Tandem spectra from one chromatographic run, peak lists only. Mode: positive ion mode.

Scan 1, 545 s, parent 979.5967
| m/z | I |
| --- | --- |
| 306.2785 | 1 |
| 575.5067 | 1 |
| 683.3603 | 5 |
| 684.3642 | 2 |
| 699.3582 | 2 |
| 979.5975 | 100 |

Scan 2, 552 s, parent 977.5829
| m/z | I |
| --- | --- |
| 304.2649 | 1 |
| 306.2827 | 3 |
| 308.2947 | 1 |
| 337.2731 | 1 |
| 339.2971 | 1 |
| 575.5026 | 2 |
| 576.5051 | 1 |
| 577.5098 | 1 |
| 683.3589 | 4 |
| 684.3680 | 1 |
| 697.3455 | 3 |
| 699.3531 | 1 |
| 973.6100 | 1 |
| 975.5859 | 1 |
| 977.5805 | 100 |

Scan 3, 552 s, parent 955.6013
| m/z | I |
| --- | --- |
| 135.1171 | 6 |
| 179.1428 | 20 |
| 259.2066 | 4 |
| 277.2165 | 44 |
| 278.2205 | 9 |
| 295.2292 | 5 |
| 335.2565 | 5 |
| 337.2746 | 83 |
| 338.2773 | 23 |
| 351.2542 | 40 |
| 352.2565 | 11 |
| 613.4836 | 100 |
| 614.4882 | 43 |
| 615.4897 | 10 |
| 631.4906 | 4 |
| 775.5430 | 4 |

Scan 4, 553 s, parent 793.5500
| m/z | I |
| --- | --- |
| 179.1425 | 6 |
| 184.0730 | 100 |
| 185.0742 | 8 |
| 259.2067 | 5 |
| 277.2177 | 11 |
| 337.2743 | 13 |
| 338.2749 | 5 |
| 351.2505 | 5 |
| 597.4122 | 16 |
| 605.5497 | 13 |
| 606.5585 | 10 |
| 613.4806 | 12 |
| 614.4860 | 7 |
| 780.5589 | 6 |

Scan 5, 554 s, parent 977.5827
| m/z | I |
| --- | --- |
| 121.1011 | 1 |
| 304.2681 | 1 |
| 306.2821 | 3 |
| 307.2873 | 2 |
| 308.2953 | 1 |
| 338.2819 | 1 |
| 339.2925 | 1 |
| 365.1032 | 1 |
| 575.5039 | 3 |
| 576.5074 | 1 |
| 633.5148 | 1 |
| 683.3598 | 3 |
| 685.3735 | 1 |
| 697.3456 | 3 |
| 698.3507 | 1 |
| 699.3398 | 1 |
| 815.5253 | 1 |
| 977.5806 | 100 |

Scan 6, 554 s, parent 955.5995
| m/z | I |
| --- | --- |
| 135.1161 | 7 |
| 179.1433 | 26 |
| 259.2057 | 7 |
| 277.2177 | 53 |
| 278.2217 | 11 |
| 295.2263 | 5 |
| 337.2747 | 59 |
| 338.2799 | 17 |
| 351.2533 | 58 |
| 352.2550 | 13 |
| 353.2629 | 7 |
| 597.4067 | 5 |
| 613.4848 | 100 |
| 614.4874 | 39 |
| 615.4860 | 8 |
| 631.5009 | 4 |

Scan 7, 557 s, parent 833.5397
| m/z | I |
| --- | --- |
| 146.9812 | 2 |
| 184.0732 | 16 |
| 335.2224 | 3 |
| 337.2711 | 2 |
| 521.3071 | 5 |
| 553.3058 | 4 |
| 653.5572 | 2 |
| 654.6124 | 3 |
| 655.6248 | 2 |
| 747.4931 | 2 |
| 778.6017 | 3 |
| 831.5190 | 5 |
| 833.5403 | 100 |

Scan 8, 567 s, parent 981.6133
| m/z | I |
| --- | --- |
| 123.1168 | 2 |
| 282.2767 | 3 |
| 306.2795 | 12 |
| 307.2822 | 3 |
| 308.2967 | 8 |
| 309.2989 | 2 |
| 423.3052 | 2 |
| 575.5078 | 7 |
| 576.5056 | 4 |
| 577.5017 | 2 |
| 603.5375 | 2 |
| 685.3698 | 2 |
| 686.3718 | 3 |
| 699.3511 | 3 |
| 978.5961 | 2 |
| 979.5956 | 32 |
| 981.6125 | 100 |

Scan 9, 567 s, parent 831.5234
| m/z | I |
| --- | --- |
| 184.0725 | 31 |
| 185.0742 | 3 |
| 373.2674 | 2 |
| 423.3124 | 2 |
| 521.3040 | 10 |
| 522.3129 | 3 |
| 523.3112 | 2 |
| 551.2662 | 3 |
| 561.7619 | 3 |
| 747.0488 | 3 |
| 831.5264 | 100 |

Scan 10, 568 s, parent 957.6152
| m/z | I |
| --- | --- |
| 261.2224 | 11 |
| 263.2367 | 7 |
| 279.2320 | 22 |
| 335.2586 | 10 |
| 337.2741 | 100 |
| 338.2783 | 27 |
| 353.2686 | 37 |
| 354.2714 | 10 |
| 423.2742 | 5 |
| 615.4974 | 42 |
| 616.5059 | 16 |
| 741.5264 | 5 |
| 759.5387 | 4 |
| 777.5539 | 9 |
| 778.5554 | 8 |
| 953.5770 | 6 |
| 954.5856 | 11 |
| 955.5912 | 24 |
| 957.6016 | 5 |

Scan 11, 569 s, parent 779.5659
| m/z | I |
| --- | --- |
| 95.0849 | 10 |
| 121.1026 | 11 |
| 149.1338 | 18 |
| 184.0735 | 71 |
| 187.1472 | 10 |
| 261.2212 | 30 |
| 265.2567 | 9 |
| 308.2949 | 10 |
| 335.2592 | 52 |
| 336.2610 | 12 |
| 337.2732 | 42 |
| 338.2858 | 10 |
| 339.2906 | 70 |
| 340.2908 | 10 |
| 423.3052 | 9 |
| 599.5039 | 21 |
| 600.5018 | 10 |
| 615.4970 | 30 |
| 616.5041 | 20 |
| 617.5166 | 100 |
| 618.5165 | 52 |
| 777.5475 | 10 |

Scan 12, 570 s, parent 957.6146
| m/z | I |
| --- | --- |
| 243.2101 | 8 |
| 261.2211 | 16 |
| 263.2362 | 6 |
| 279.2317 | 27 |
| 280.2367 | 6 |
| 335.2606 | 12 |
| 337.2743 | 100 |
| 338.2769 | 24 |
| 339.2787 | 6 |
| 353.2701 | 55 |
| 354.2737 | 12 |
| 423.2760 | 7 |
| 479.3039 | 5 |
| 615.4988 | 61 |
| 616.5024 | 23 |
| 617.5054 | 6 |
| 777.5546 | 12 |
| 778.5557 | 7 |
| 953.5831 | 33 |
| 954.5836 | 47 |
| 955.5949 | 65 |
| 957.6025 | 10 |

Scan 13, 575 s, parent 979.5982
| m/z | I |
| --- | --- |
| 282.2768 | 3 |
| 283.2811 | 1 |
| 304.2624 | 2 |
| 306.2806 | 11 |
| 307.2834 | 4 |
| 308.2958 | 2 |
| 575.5060 | 4 |
| 576.5036 | 1 |
| 577.5101 | 1 |
| 685.3855 | 1 |
| 699.3550 | 6 |
| 700.3597 | 1 |
| 817.5605 | 1 |
| 977.5776 | 1 |
| 979.5967 | 100 |

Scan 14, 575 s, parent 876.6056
| m/z | I |
| --- | --- |
| 233.2254 | 7 |
| 250.2562 | 5 |
| 262.2546 | 100 |
| 263.2602 | 13 |
| 272.2599 | 8 |
| 273.2638 | 4 |
| 280.2685 | 10 |
| 337.2825 | 6 |
| 504.4807 | 14 |
| 516.4781 | 43 |
| 517.4833 | 15 |
| 518.4891 | 8 |
| 534.4885 | 50 |
| 535.4924 | 25 |
| 536.5004 | 39 |
| 537.5048 | 14 |
| 554.5130 | 17 |
| 555.5134 | 5 |
| 599.4337 | 4 |
| 696.5388 | 5 |
| 697.5451 | 5 |
| 858.5936 | 9 |

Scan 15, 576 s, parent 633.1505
| m/z | I |
| --- | --- |
| 73.0482 | 1 |
| 149.0431 | 1 |
| 223.0635 | 3 |
| 224.0641 | 3 |
| 225.0591 | 2 |
| 266.9971 | 1 |
| 268.9976 | 1 |
| 283.0522 | 1 |
| 285.0099 | 1 |
| 286.0116 | 1 |
| 287.0101 | 1 |
| 299.0653 | 2 |
| 300.0665 | 2 |
| 301.0595 | 2 |
| 343.0143 | 1 |
| 355.0683 | 2 |
| 356.0692 | 3 |
| 357.0676 | 7 |
| 358.0734 | 3 |
| 359.0273 | 1 |
| 373.0963 | 2 |
| 633.1497 | 100 |

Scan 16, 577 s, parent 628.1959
| m/z | I |
| --- | --- |
| 73.0471 | 22 |
| 91.0551 | 9 |
| 149.0466 | 8 |
| 207.0330 | 10 |
| 223.0638 | 50 |
| 225.0463 | 22 |
| 266.9998 | 20 |
| 281.0524 | 25 |
| 285.0090 | 30 |
| 286.0134 | 10 |
| 297.0819 | 8 |
| 299.0616 | 38 |
| 300.0651 | 12 |
| 341.0203 | 13 |
| 355.0709 | 100 |
| 356.0726 | 28 |
| 357.0687 | 18 |
| 359.0301 | 12 |
| 371.1003 | 19 |
| 372.0988 | 8 |
| 429.0866 | 9 |
| 625.0349 | 12 |

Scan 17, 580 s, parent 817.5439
| m/z | I |
| --- | --- |
| 184.0737 | 35 |
| 185.0772 | 3 |
| 521.3065 | 8 |
| 522.3128 | 2 |
| 537.3069 | 5 |
| 538.3058 | 2 |
| 817.5441 | 100 |

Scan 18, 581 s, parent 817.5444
| m/z | I |
| --- | --- |
| 184.0738 | 21 |
| 185.0757 | 2 |
| 319.2246 | 1 |
| 337.2751 | 2 |
| 521.3107 | 11 |
| 522.3086 | 4 |
| 537.3073 | 6 |
| 538.3095 | 2 |
| 817.5444 | 100 |

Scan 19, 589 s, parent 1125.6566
| m/z | I |
| --- | --- |
| 163.0615 | 1 |
| 337.2697 | 1 |
| 338.2740 | 1 |
| 599.5002 | 1 |
| 845.4201 | 3 |
| 846.4225 | 1 |
| 955.5900 | 1 |
| 1125.6544 | 100 |

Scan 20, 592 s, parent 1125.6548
| m/z | I |
| --- | --- |
| 601.4380 | 5 |
| 1125.6591 | 100 |

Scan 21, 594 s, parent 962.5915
| m/z | I |
| --- | --- |
| 681.3477 | 8 |
| 682.3494 | 2 |
| 683.3630 | 6 |
| 684.3634 | 2 |
| 799.5343 | 1 |
| 962.5897 | 100 |

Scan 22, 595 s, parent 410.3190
| m/z | I |
| --- | --- |
| 81.0689 | 7 |
| 95.0845 | 6 |
| 121.1002 | 5 |
| 135.0796 | 8 |
| 135.1172 | 6 |
| 150.0687 | 24 |
| 151.0753 | 100 |
| 152.0798 | 12 |
| 153.0853 | 5 |
| 161.1338 | 6 |
| 163.0735 | 5 |
| 165.0929 | 6 |
| 177.0914 | 6 |
| 184.0725 | 5 |
| 189.0909 | 24 |
| 190.0966 | 7 |
| 191.1058 | 34 |
| 192.1099 | 5 |
| 203.1066 | 10 |
| 205.1217 | 7 |
| 206.1313 | 13 |
| 410.3181 | 8 |

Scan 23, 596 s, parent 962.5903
| m/z | I |
| --- | --- |
| 681.3473 | 10 |
| 682.3495 | 3 |
| 683.3595 | 7 |
| 684.3693 | 2 |
| 799.5345 | 2 |
| 962.5896 | 100 |

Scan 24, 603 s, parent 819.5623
| m/z | I |
| --- | --- |
| 184.0739 | 81 |
| 185.0771 | 10 |
| 521.3108 | 8 |
| 523.3204 | 5 |
| 537.3029 | 8 |
| 538.3064 | 5 |
| 817.5439 | 100 |
| 819.5591 | 90 |

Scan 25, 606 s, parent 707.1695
| m/z | I |
| --- | --- |
| 73.0479 | 2 |
| 223.0667 | 1 |
| 224.0671 | 2 |
| 225.0599 | 2 |
| 267.9970 | 1 |
| 285.0145 | 2 |
| 287.0089 | 2 |
| 299.0597 | 2 |
| 300.0645 | 2 |
| 301.0598 | 2 |
| 343.0168 | 3 |
| 355.0699 | 6 |
| 356.0711 | 5 |
| 357.0697 | 8 |
| 358.0705 | 3 |
| 359.0306 | 2 |
| 361.0291 | 3 |
| 373.1040 | 2 |
| 430.0914 | 1 |
| 431.0863 | 3 |
| 705.5250 | 3 |
| 707.1689 | 100 |

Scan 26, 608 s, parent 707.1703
| m/z | I |
| --- | --- |
| 184.0761 | 7 |
| 355.0599 | 4 |
| 357.0685 | 5 |
| 361.0347 | 4 |
| 431.0893 | 8 |
| 705.4571 | 4 |
| 705.5270 | 12 |
| 707.1699 | 100 |

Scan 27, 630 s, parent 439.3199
| m/z | I |
| --- | --- |
| 149.1331 | 4 |
| 173.0215 | 100 |
| 174.0249 | 12 |
| 201.0041 | 5 |
| 437.1972 | 6 |
| 439.3209 | 11 |

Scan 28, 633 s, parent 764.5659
| m/z | I |
| --- | --- |
| 123.0423 | 6 |
| 184.0740 | 29 |
| 185.0742 | 4 |
| 262.2561 | 7 |
| 597.4896 | 4 |
| 599.4679 | 6 |
| 627.5262 | 5 |
| 761.5163 | 6 |
| 764.5668 | 100 |

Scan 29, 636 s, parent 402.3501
| m/z | I |
| --- | --- |
| 108.0564 | 5 |
| 109.0638 | 4 |
| 121.0653 | 4 |
| 136.0524 | 39 |
| 137.0598 | 100 |
| 138.0670 | 45 |
| 149.0601 | 7 |
| 149.0962 | 6 |
| 150.0682 | 17 |
| 151.0732 | 4 |
| 163.0751 | 12 |
| 177.0914 | 93 |
| 178.0949 | 12 |
| 191.1065 | 5 |
| 402.3497 | 54 |

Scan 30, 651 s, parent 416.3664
| m/z | I |
| --- | --- |
| 150.0679 | 23 |
| 151.0757 | 100 |
| 152.0812 | 16 |
| 177.0918 | 9 |
| 191.1071 | 24 |
| 416.3658 | 27 |

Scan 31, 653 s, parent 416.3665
| m/z | I |
| --- | --- |
| 150.0680 | 21 |
| 151.0759 | 100 |
| 152.0808 | 16 |
| 177.0916 | 5 |
| 191.1074 | 21 |
| 416.3659 | 27 |

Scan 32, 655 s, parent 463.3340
| m/z | I |
| --- | --- |
| 239.0830 | 16 |
| 251.0824 | 100 |
| 252.0866 | 18 |
| 322.1706 | 4 |
| 350.2001 | 25 |
| 351.2071 | 47 |
| 352.2083 | 12 |
| 363.2113 | 9 |
| 364.2107 | 5 |
| 463.3315 | 26 |

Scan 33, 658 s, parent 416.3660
| m/z | I |
| --- | --- |
| 150.0676 | 20 |
| 151.0753 | 100 |
| 152.0808 | 13 |
| 164.0828 | 7 |
| 177.0912 | 4 |
| 191.1063 | 21 |
| 416.3658 | 27 |

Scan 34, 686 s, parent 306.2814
| m/z | I |
| --- | --- |
| 98.0595 | 10 |
| 159.9739 | 5 |
| 306.2801 | 100 |

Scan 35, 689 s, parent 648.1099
| m/z | I |
| --- | --- |
| 95.0849 | 3 |
| 115.9631 | 3 |
| 117.9608 | 2 |
| 123.0429 | 1 |
| 135.9716 | 1 |
| 264.2686 | 1 |
| 265.1822 | 1 |
| 280.2327 | 2 |
| 335.1542 | 3 |
| 337.2743 | 2 |
| 347.1820 | 2 |
| 423.1796 | 1 |
| 447.2994 | 2 |
| 467.3128 | 1 |
| 563.3790 | 2 |
| 563.4321 | 2 |
| 621.4138 | 2 |
| 622.0440 | 2 |
| 646.4681 | 1 |
| 646.5144 | 1 |
| 648.1085 | 100 |

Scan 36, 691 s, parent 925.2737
| m/z | I |
| --- | --- |
| 223.0640 | 19 |
| 239.0987 | 7 |
| 266.9976 | 8 |
| 281.0505 | 14 |
| 285.0108 | 12 |
| 297.0836 | 6 |
| 299.0642 | 37 |
| 341.0202 | 16 |
| 355.0725 | 100 |
| 356.0757 | 32 |
| 357.0742 | 21 |
| 358.0701 | 7 |
| 359.0295 | 30 |
| 360.0366 | 11 |
| 361.0276 | 6 |
| 371.1039 | 40 |
| 372.1029 | 16 |
| 373.0971 | 9 |
| 429.0879 | 32 |
| 430.0900 | 16 |
| 431.0862 | 12 |
| 445.1226 | 14 |

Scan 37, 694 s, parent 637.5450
| m/z | I |
| --- | --- |
| 97.1002 | 49 |
| 109.1010 | 29 |
| 121.1055 | 30 |
| 123.0414 | 31 |
| 141.1265 | 37 |
| 245.2266 | 49 |
| 263.2453 | 64 |
| 283.2579 | 35 |
| 337.2773 | 64 |
| 339.2937 | 90 |
| 340.2910 | 39 |
| 355.2859 | 39 |
| 380.2482 | 47 |
| 467.3215 | 28 |
| 468.3068 | 28 |
| 599.5058 | 68 |
| 634.4463 | 39 |
| 634.5128 | 100 |
| 635.3383 | 28 |
| 635.4230 | 70 |
| 635.5242 | 53 |
| 637.5407 | 37 |

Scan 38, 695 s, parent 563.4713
| m/z | I |
| --- | --- |
| 95.0864 | 6 |
| 111.0437 | 12 |
| 137.0600 | 53 |
| 154.0876 | 20 |
| 181.0497 | 8 |
| 191.1052 | 9 |
| 209.1190 | 100 |
| 210.1219 | 20 |
| 227.1625 | 11 |
| 237.1140 | 60 |
| 238.1181 | 7 |
| 250.2579 | 5 |
| 262.2535 | 46 |
| 263.2578 | 8 |
| 280.2664 | 7 |
| 281.2938 | 8 |
| 282.2812 | 23 |
| 283.2802 | 7 |
| 310.3129 | 15 |
| 327.3387 | 7 |
| 560.5101 | 10 |
| 561.4005 | 24 |

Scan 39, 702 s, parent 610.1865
| m/z | I |
| --- | --- |
| 73.0481 | 12 |
| 147.0663 | 13 |
| 149.0460 | 13 |
| 167.0555 | 12 |
| 221.0851 | 30 |
| 239.0989 | 25 |
| 240.0957 | 9 |
| 267.0005 | 20 |
| 268.0023 | 11 |
| 281.0532 | 30 |
| 285.0111 | 34 |
| 286.0116 | 16 |
| 299.0638 | 42 |
| 300.0637 | 14 |
| 301.0623 | 9 |
| 355.0719 | 100 |
| 356.0707 | 42 |
| 357.0688 | 23 |
| 358.0696 | 6 |
| 400.9831 | 16 |
| 415.0400 | 13 |
| 418.9984 | 18 |

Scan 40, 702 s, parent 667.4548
| m/z | I |
| --- | --- |
| 115.9650 | 2 |
| 181.0530 | 2 |
| 191.0239 | 2 |
| 337.2758 | 2 |
| 409.2220 | 2 |
| 664.4543 | 2 |
| 665.3105 | 2 |
| 665.5388 | 4 |
| 667.4567 | 100 |

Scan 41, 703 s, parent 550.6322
| m/z | I |
| --- | --- |
| 155.0163 | 2 |
| 159.0929 | 2 |
| 160.0779 | 2 |
| 165.0506 | 2 |
| 249.1105 | 2 |
| 265.2558 | 2 |
| 298.3456 | 2 |
| 550.6324 | 100 |

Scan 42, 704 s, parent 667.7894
| m/z | I |
| --- | --- |
| 181.0829 | 1 |
| 380.2443 | 1 |
| 438.7915 | 1 |
| 467.8240 | 1 |
| 496.3205 | 1 |
| 505.3330 | 1 |
| 525.3549 | 1 |
| 665.4481 | 1 |
| 667.7916 | 100 |

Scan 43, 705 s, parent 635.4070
| m/z | I |
| --- | --- |
| 80.9491 | 24 |
| 82.9454 | 10 |
| 237.1103 | 4 |
| 355.2905 | 8 |
| 383.3145 | 19 |
| 384.3258 | 8 |
| 405.3010 | 6 |
| 411.3486 | 6 |
| 577.4468 | 100 |
| 578.4454 | 28 |
| 633.3646 | 4 |
| 633.4470 | 8 |
| 633.5392 | 5 |

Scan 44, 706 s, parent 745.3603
| m/z | I |
| --- | --- |
| 355.2884 | 10 |
| 383.3212 | 9 |
| 405.2995 | 10 |
| 406.3073 | 5 |
| 411.3471 | 4 |
| 577.4460 | 100 |
| 578.4509 | 37 |
| 579.4561 | 11 |

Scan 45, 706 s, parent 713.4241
| m/z | I |
| --- | --- |
| 158.9643 | 7 |
| 355.2796 | 5 |
| 377.2657 | 10 |
| 383.3256 | 12 |
| 405.3039 | 12 |
| 411.3521 | 10 |
| 433.3372 | 6 |
| 461.3573 | 4 |
| 577.4459 | 100 |
| 578.4521 | 47 |
| 579.4537 | 8 |
| 667.4564 | 13 |
| 667.7928 | 6 |
| 668.4576 | 5 |
| 710.1603 | 5 |
| 711.4371 | 11 |
| 711.6581 | 4 |

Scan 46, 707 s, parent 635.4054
| m/z | I |
| --- | --- |
| 80.9486 | 18 |
| 82.9453 | 10 |
| 241.0692 | 6 |
| 355.2842 | 7 |
| 357.2902 | 8 |
| 377.2682 | 11 |
| 378.2710 | 6 |
| 405.2937 | 5 |
| 439.3778 | 9 |
| 461.3591 | 7 |
| 577.4487 | 100 |
| 578.4513 | 35 |
| 579.4629 | 9 |
| 633.1604 | 5 |
| 633.3502 | 8 |
| 633.4486 | 11 |

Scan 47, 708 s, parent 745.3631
| m/z | I |
| --- | --- |
| 355.2867 | 20 |
| 356.2905 | 4 |
| 377.2707 | 16 |
| 378.2769 | 4 |
| 439.3818 | 8 |
| 461.3675 | 6 |
| 577.4470 | 100 |
| 578.4496 | 42 |
| 579.4617 | 4 |
| 709.3911 | 5 |

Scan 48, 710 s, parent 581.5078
| m/z | I |
| --- | --- |
| 130.0662 | 5 |
| 132.0828 | 7 |
| 159.0928 | 72 |
| 160.0767 | 100 |
| 161.0802 | 11 |
| 177.1031 | 61 |
| 178.1073 | 5 |
| 563.4952 | 16 |
| 564.4976 | 7 |
| 579.3523 | 4 |
| 581.5068 | 25 |

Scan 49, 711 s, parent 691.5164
| m/z | I |
| --- | --- |
| 155.1413 | 3 |
| 309.2028 | 4 |
| 337.2379 | 18 |
| 355.2850 | 4 |
| 365.2695 | 10 |
| 375.2565 | 4 |
| 519.3708 | 12 |
| 520.3704 | 6 |
| 547.4033 | 21 |
| 548.4059 | 9 |
| 667.4539 | 9 |
| 667.7982 | 8 |
| 668.1251 | 4 |
| 688.4437 | 7 |
| 689.4611 | 3 |
| 689.5809 | 3 |
| 691.5129 | 100 |

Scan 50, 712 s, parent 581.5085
| m/z | I |
| --- | --- |
| 123.0437 | 4 |
| 130.0686 | 9 |
| 132.0451 | 6 |
| 132.0828 | 7 |
| 159.0930 | 100 |
| 160.0770 | 94 |
| 161.0782 | 14 |
| 177.1032 | 57 |
| 178.1046 | 7 |
| 306.2799 | 5 |
| 327.2252 | 5 |
| 328.2649 | 4 |
| 563.4977 | 22 |
| 564.5000 | 7 |
| 578.4988 | 5 |
| 578.6700 | 7 |
| 579.3528 | 9 |
| 581.5077 | 29 |

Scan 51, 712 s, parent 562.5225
| m/z | I |
| --- | --- |
| 282.2807 | 22 |
| 300.2951 | 5 |
| 306.2813 | 100 |
| 307.2834 | 25 |
| 324.2925 | 24 |
| 325.2976 | 5 |
| 559.5235 | 4 |

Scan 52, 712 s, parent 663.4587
| m/z | I |
| --- | --- |
| 383.1464 | 5 |
| 439.2073 | 27 |
| 440.2097 | 11 |
| 495.2695 | 100 |
| 496.2721 | 31 |
| 497.2854 | 4 |
| 551.3311 | 76 |
| 552.3356 | 29 |
| 553.3376 | 5 |
| 607.3932 | 36 |
| 608.3958 | 19 |
| 609.4031 | 5 |
| 663.4584 | 15 |

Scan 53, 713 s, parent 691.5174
| m/z | I |
| --- | --- |
| 309.2065 | 7 |
| 337.2378 | 8 |
| 353.2708 | 4 |
| 375.2463 | 5 |
| 519.3702 | 7 |
| 547.4035 | 7 |
| 644.5016 | 4 |
| 667.7874 | 9 |
| 687.4437 | 10 |
| 688.4500 | 100 |
| 689.4506 | 19 |
| 691.5169 | 57 |

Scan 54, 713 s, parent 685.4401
| m/z | I |
| --- | --- |
| 685.4401 | 100 |

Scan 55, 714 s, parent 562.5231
| m/z | I |
| --- | --- |
| 282.2794 | 7 |
| 306.2816 | 100 |
| 307.2836 | 22 |
| 324.2933 | 18 |
| 325.2974 | 4 |
| 559.5247 | 7 |

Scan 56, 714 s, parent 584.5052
| m/z | I |
| --- | --- |
| 159.0916 | 5 |
| 160.0760 | 11 |
| 161.0791 | 4 |
| 177.1029 | 8 |
| 306.2841 | 15 |
| 308.2969 | 23 |
| 309.2904 | 4 |
| 324.2921 | 3 |
| 326.3060 | 5 |
| 328.2657 | 4 |
| 581.2908 | 2 |
| 581.3644 | 3 |
| 582.2985 | 2 |
| 582.3759 | 2 |
| 584.5030 | 100 |

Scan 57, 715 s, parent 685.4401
| m/z | I |
| --- | --- |
| 685.4399 | 100 |

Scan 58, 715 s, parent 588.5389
| m/z | I |
| --- | --- |
| 306.2815 | 75 |
| 307.2838 | 14 |
| 308.2982 | 100 |
| 309.2993 | 17 |
| 324.2913 | 19 |
| 325.2959 | 4 |
| 326.3059 | 28 |
| 327.3082 | 6 |
| 585.5103 | 9 |
| 586.5062 | 5 |

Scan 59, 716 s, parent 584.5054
| m/z | I |
| --- | --- |
| 306.2820 | 100 |
| 307.2870 | 5 |
| 308.2974 | 93 |
| 309.2888 | 8 |
| 324.2924 | 12 |
| 326.3089 | 20 |
| 581.3633 | 4 |
| 584.5074 | 39 |

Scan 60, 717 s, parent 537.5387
| m/z | I |
| --- | --- |
| 281.2973 | 18 |
| 282.2815 | 100 |
| 283.2850 | 18 |
| 299.3075 | 22 |

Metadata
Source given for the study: food metagenome
MS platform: maXis
Preparation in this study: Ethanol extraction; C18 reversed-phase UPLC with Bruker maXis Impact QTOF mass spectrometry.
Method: C18 RP-UPLC, Bruker maXis Impact QTOF
Extract: ethanol
Material: food
Dataset: ONR - Human Diet - QTOF
